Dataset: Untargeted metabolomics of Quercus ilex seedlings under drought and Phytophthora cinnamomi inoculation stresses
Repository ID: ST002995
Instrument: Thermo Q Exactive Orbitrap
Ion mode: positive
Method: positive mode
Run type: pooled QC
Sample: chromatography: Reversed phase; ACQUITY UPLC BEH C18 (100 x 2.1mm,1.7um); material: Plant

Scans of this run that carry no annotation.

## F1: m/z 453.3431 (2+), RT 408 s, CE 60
679.5137:2 566.4281:3 565.4426:3 549.4019:2 548.4160:3 453.3425:2 444.3371:2 435.3321:3 341.2424:3 339.2746:2 322.2480:4 228.1590:6 227.1748:3 226.1909:4 209.1645:11 115.0944:3 114.0911:100 113.1071:8 97.0646:2 96.0806:22 79.0540:9 69.0697:13

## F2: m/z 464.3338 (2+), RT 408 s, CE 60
814.5768:6 701.4939:7 700.5082:5 588.4102:5 587.4246:6 464.3329:27 455.8279:7 455.3283:25 407.7927:6 407.2997:5 399.2853:5 398.7866:19 351.7420:3 350.7579:4 342.2447:7 228.1590:4 209.1646:6 114.0912:100 113.1071:5 96.0806:18 79.0541:13 69.0697:13

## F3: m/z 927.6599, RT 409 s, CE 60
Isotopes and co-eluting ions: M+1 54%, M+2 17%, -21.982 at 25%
927.6611:100 909.6505:1 103.0755:3 103.0676:3

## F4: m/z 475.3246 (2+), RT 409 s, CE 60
928.6650:3 927.6607:16 909.6537:2 475.3249:100 149.0959:2 121.1008:1 118.8302:1 114.0912:3 103.0753:1 103.0676:1 96.0804:1 95.0491:1 93.0698:3 91.4499:1 91.0541:1 79.0541:2

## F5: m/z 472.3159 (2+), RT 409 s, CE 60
472.3166:100 463.3111:1 378.2051:2 377.2225:2 360.1954:2 350.2283:1 293.6853:3 283.1326:2 282.1481:1 265.1219:3 237.1432:3 228.1381:2 209.1648:2 189.6058:1 188.0590:3 180.6011:1 170.0486:2 114.0912:10 113.1071:3 96.0806:14 79.0541:4 69.0697:7

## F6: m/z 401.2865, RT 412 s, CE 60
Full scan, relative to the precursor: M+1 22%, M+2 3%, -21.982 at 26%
401.2869:100 330.1088:1 315.0861:1 208.0523:1 167.0703:1 152.0616:1 121.1011:1 95.0487:1 93.0697:1 91.0541:1 81.0698:1 79.0540:1

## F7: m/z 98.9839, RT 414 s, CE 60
98.9841:100 80.9735:1 62.9629:1

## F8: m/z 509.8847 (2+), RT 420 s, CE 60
679.5156:2 678.5262:4 661.4995:2 566.4279:3 565.4424:4 548.4158:3 500.8791:3 452.3586:3 435.3319:3 341.2422:5 339.2748:2 322.2480:5 228.1589:9 227.1747:4 226.1908:5 209.1644:14 115.0944:2 114.0911:100 113.1071:10 97.0645:3 96.0805:26 79.0540:10

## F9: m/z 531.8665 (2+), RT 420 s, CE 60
1041.7450:3 1040.7435:11 1023.7344:1 1022.7336:2 531.8669:100 114.0911:1

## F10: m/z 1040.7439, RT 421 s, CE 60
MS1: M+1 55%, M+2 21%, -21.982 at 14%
1040.7445:100 1022.7351:1 260.1801:1

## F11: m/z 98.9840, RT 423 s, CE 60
98.9840:100 80.9734:1 62.9629:1

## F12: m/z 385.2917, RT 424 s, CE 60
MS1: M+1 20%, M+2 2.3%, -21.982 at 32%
385.2921:100 96.3223:2

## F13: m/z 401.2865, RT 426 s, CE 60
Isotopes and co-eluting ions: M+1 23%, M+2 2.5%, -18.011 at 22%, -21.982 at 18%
401.2869:100 330.1106:1 95.0853:1 95.0492:1 81.0697:1 79.0540:1

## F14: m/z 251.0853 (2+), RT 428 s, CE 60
291.0386:7 249.0278:45 231.0172:18 189.0069:9 173.0123:4 170.9962:16 161.0120:6 158.9962:4 151.1116:13 146.9962:11 143.0014:7 134.9962:5 128.9857:37 123.1166:14 116.9857:25 110.9752:40 98.9752:69 84.9595:6 81.0697:16 69.0698:100 67.0541:5 56.9648:27

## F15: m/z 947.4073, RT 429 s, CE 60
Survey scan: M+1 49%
486.2018:2 485.1987:100 317.0840:63 229.0676:1

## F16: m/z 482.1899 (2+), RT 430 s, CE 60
249.0278:20 219.0174:18 161.0121:14 158.9962:23 151.1115:26 145.0494:15 143.0013:24 133.0493:24 128.9857:29 127.0388:15 123.1166:36 116.9857:33 115.0388:29 110.9751:28 98.9752:81 97.0283:56 85.0282:77 84.9595:16 81.0697:18 73.0283:100 69.0697:42 69.0334:45

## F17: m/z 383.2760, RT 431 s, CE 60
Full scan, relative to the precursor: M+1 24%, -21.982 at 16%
383.2765:100 353.2662:1 105.0699:1 98.9754:1 93.0698:1 91.0541:1

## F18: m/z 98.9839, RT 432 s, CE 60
98.9841:100 80.9734:1

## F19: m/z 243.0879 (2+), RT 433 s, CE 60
337.0809:28 191.0223:25 173.0120:28 149.0116:19 131.0013:73 121.1010:21 116.9861:24 112.9911:49 107.0854:34 105.0700:31 105.0445:30 98.9841:25 98.9752:74 95.0852:18 95.0490:42 93.0698:100 91.0542:53 81.0698:27 79.0542:86 69.0699:21 56.9649:50 55.0179:21

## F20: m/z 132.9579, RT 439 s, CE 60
123.0136:19 122.9736:2 119.0188:31 118.9672:2 117.0696:1 109.0346:2 105.0697:18 105.0031:100 104.9632:5 101.0080:3 100.9882:2 93.0699:1 91.0540:3 91.0238:5 90.9475:6 86.9926:64 79.0542:2 77.0082:2 72.9370:6 68.9820:22 59.9302:4 56.9423:11

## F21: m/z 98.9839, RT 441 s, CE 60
98.9841:100 80.9733:1

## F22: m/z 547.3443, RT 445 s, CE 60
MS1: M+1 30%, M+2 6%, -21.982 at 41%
547.3442:100 385.2922:1 373.1542:1 367.2826:2 355.1423:1 136.8347:2 116.9858:1 98.9751:1 81.0698:1 79.0540:1 56.9648:1

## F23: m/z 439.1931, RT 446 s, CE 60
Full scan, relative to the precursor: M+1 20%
439.1874:100 435.8763:1 372.1397:2 371.2812:1 364.1099:1 277.1786:1 181.8408:1 91.0541:1 78.9969:1 69.0444:1

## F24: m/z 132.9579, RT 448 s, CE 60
123.0136:20 122.9738:2 119.0188:27 118.9672:2 118.9425:1 109.0344:3 105.0697:8 105.0032:100 104.9634:4 101.0082:3 100.9883:1 91.0542:3 91.0238:5 90.9476:5 86.9926:61 79.0541:1 77.0082:2 73.0134:1 72.9370:6 68.9820:23 59.9302:4 56.9423:11

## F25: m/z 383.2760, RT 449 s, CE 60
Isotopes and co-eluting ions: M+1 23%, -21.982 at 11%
383.2764:100 365.2669:1 316.7648:1 272.3128:1 203.1793:1 197.1152:1 147.1164:1 119.0853:1 107.0854:1 105.0699:2 95.0854:1 93.0696:1 91.0541:1 81.0699:2 79.0537:1 67.0543:1 57.0699:1

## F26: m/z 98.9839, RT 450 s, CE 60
98.9841:100 80.9734:1

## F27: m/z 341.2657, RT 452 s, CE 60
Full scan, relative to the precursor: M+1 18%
341.2659:100 147.0436:2 137.0596:3 121.1016:2 119.0856:3 117.0698:2 109.1013:3 107.0854:3 105.0697:4 103.9759:2 99.0075:4 95.0851:3 93.0698:4 91.0542:4 84.9594:2 81.0697:6 79.0541:6 69.0697:4 67.0541:4 56.9649:4

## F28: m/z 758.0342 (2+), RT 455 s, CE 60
1494.0826:4 1493.0793:8 928.6605:2 927.6597:7 909.6411:1 815.5847:1 814.5779:4 796.5684:1 758.0347:100 702.4954:1 701.4919:4 589.4150:1 588.4080:5 570.3985:1 189.5684:1 189.5054:1 148.0471:1 147.0441:3 119.0492:1 114.0911:1

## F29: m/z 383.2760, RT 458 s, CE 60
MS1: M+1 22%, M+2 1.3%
383.2766:100 255.1572:1 169.0829:1

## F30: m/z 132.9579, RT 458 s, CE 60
123.0137:20 122.9736:2 119.0188:28 118.9675:2 109.0343:3 105.0697:7 105.0032:100 104.9633:4 101.0084:3 100.9885:2 91.0541:3 91.0239:5 90.9476:5 86.9926:63 77.0083:1 72.9370:6 70.9976:1 68.9821:23 59.9303:3 58.9979:1 56.9423:10 55.9344:1

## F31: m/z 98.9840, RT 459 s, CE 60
98.9841:100 80.9733:1 62.9629:1

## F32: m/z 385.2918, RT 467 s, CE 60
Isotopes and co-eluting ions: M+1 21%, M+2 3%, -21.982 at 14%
385.2921:100 96.3223:2

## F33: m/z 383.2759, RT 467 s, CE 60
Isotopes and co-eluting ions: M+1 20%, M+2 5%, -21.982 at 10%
383.2764:100 353.2654:1 342.7618:1 203.1794:1 169.0836:1 147.1171:1 145.1015:1 123.0803:1 107.0855:1 105.0700:1 95.0854:1 93.0696:1 91.0543:1 81.0697:1 79.0544:1

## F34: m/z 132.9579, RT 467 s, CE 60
123.0136:20 122.9734:1 119.0188:28 118.9672:3 115.0543:1 109.0344:3 105.0697:6 105.0032:100 104.9634:2 101.0083:4 100.9883:2 91.0541:3 91.0238:5 90.9475:4 86.9926:65 79.0541:1 77.0082:1 72.9370:5 70.9977:1 68.9820:24 59.9302:4 56.9423:7

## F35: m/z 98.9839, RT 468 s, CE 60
98.9841:100 80.9734:1 62.9629:1

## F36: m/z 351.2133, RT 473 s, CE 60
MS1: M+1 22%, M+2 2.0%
351.2138:100 119.0495:3 105.0698:2 95.0488:3 93.0703:2 81.0697:3 79.0538:3 69.0448:2 67.0327:2

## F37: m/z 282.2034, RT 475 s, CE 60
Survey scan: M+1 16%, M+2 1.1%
282.2028:11 250.1774:100 134.0962:1 56.9650:1

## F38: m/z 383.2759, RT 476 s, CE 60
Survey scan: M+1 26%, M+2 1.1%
383.2763:100 353.2658:2 302.9451:1 133.1010:1 131.1358:1 126.9231:1 105.0698:1 96.1143:1 85.0287:1 81.0697:1 69.0448:1 56.9650:1

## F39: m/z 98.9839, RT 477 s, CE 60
98.9841:100 80.9733:1

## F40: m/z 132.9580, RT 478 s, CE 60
123.0136:18 122.9738:1 119.0188:29 118.9672:2 109.0345:2 105.0696:5 105.0032:100 104.9632:3 101.0082:3 100.9883:2 91.0541:2 91.0240:5 90.9475:4 86.9926:63 77.0082:1 73.0133:1 72.9371:5 70.9976:1 68.9820:24 59.9302:4 58.9979:1 56.9422:7

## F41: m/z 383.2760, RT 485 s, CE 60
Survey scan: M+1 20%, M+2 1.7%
383.2764:100 365.2687:1 353.2662:1 147.1166:1 105.0698:1

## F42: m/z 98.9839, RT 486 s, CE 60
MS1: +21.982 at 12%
98.9841:100 80.9734:1 62.9629:1

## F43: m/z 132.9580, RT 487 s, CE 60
123.0137:18 122.9736:1 119.0188:30 118.9674:2 109.0344:3 105.0694:3 105.0032:100 104.9632:3 101.0081:3 100.9883:1 91.0540:1 91.0239:5 90.9475:4 86.9926:66 77.0083:1 72.9370:4 70.9978:1 68.9820:23 59.9302:4 56.9423:8

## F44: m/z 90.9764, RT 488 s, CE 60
65.0386:100 62.0098:23 59.0665:24 59.0492:66

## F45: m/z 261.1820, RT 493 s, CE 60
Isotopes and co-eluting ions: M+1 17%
261.1822:100 241.1859:3 227.2189:3 215.1786:2 172.9524:4 154.9414:5 131.0487:2 127.0626:2 112.8946:2 107.0853:3 105.0695:3 98.9844:2 96.0974:2 93.0701:3 81.0701:2 79.0543:2 78.8880:2 54.0004:2

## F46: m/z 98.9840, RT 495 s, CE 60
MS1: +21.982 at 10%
98.9841:100 80.9734:1

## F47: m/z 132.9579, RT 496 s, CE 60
123.0137:18 122.9738:1 119.0188:30 118.9673:3 109.0345:2 105.0696:2 105.0032:100 104.9633:3 101.0082:3 100.9883:2 91.0540:2 91.0239:5 90.9476:4 89.0082:1 86.9926:68 77.0083:1 72.9371:4 70.9977:2 68.9821:25 59.9303:4 58.9979:1 56.9423:7

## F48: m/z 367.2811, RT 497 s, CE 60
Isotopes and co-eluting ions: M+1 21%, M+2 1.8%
367.2817:100 326.6657:2 269.0633:2 246.8159:1 93.1127:1 91.0542:4 81.0699:2 69.0699:1 59.0493:3 56.9649:2 51.9226:1

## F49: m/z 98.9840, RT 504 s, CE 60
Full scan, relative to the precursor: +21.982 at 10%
98.9841:100 80.9734:1

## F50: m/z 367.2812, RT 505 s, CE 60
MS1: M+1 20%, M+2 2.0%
367.2815:100 352.7304:1 199.0698:1 108.8631:1 107.8530:1 91.0542:1 59.0492:2

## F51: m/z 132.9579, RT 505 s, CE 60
123.0137:17 122.9738:2 119.0188:33 118.9670:3 109.0343:3 105.0697:2 105.0032:100 104.9632:3 101.0082:4 100.9883:2 91.0540:1 91.0240:5 90.9475:4 89.0081:1 86.9926:76 77.0082:2 73.0133:2 72.9370:4 70.9977:2 68.9820:31 59.9302:3 56.9423:8

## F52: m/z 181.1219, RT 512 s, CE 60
134.9962:3 120.9806:3 116.9856:2 102.9701:15 97.0074:1 84.9595:100 56.9648:18

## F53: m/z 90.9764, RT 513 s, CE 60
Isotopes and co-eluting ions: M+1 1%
65.0385:80 62.9817:50 59.0491:100 55.0293:33

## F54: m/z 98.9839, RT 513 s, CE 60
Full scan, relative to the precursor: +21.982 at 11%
98.9841:100 80.9733:1 62.9628:1

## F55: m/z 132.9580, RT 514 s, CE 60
123.0137:17 119.0188:32 118.9674:3 118.9423:1 109.0345:2 105.0697:2 105.0032:100 104.9632:2 101.0083:4 91.0543:1 91.0238:6 90.9477:3 86.9926:77 77.0083:2 72.9370:4 70.9977:1 68.9820:28 59.9303:4 58.9978:1 56.9422:5 55.9345:1

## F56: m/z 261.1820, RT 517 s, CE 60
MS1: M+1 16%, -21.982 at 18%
261.1825:100 172.9521:8 154.9414:11 136.9312:5 84.9598:5 81.0700:6 70.0653:4 67.0540:6 56.9651:4

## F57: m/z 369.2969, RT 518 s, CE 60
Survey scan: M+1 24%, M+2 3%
369.2972:100 92.3237:2

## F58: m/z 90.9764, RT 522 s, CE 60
65.0386:83 62.9816:62 59.0492:100 58.9606:33

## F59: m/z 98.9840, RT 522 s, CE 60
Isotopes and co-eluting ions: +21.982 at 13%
98.9841:100 80.9733:1 62.9629:1

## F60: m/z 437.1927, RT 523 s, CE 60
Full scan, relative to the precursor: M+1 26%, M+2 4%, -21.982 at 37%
437.1934:100 303.1200:2
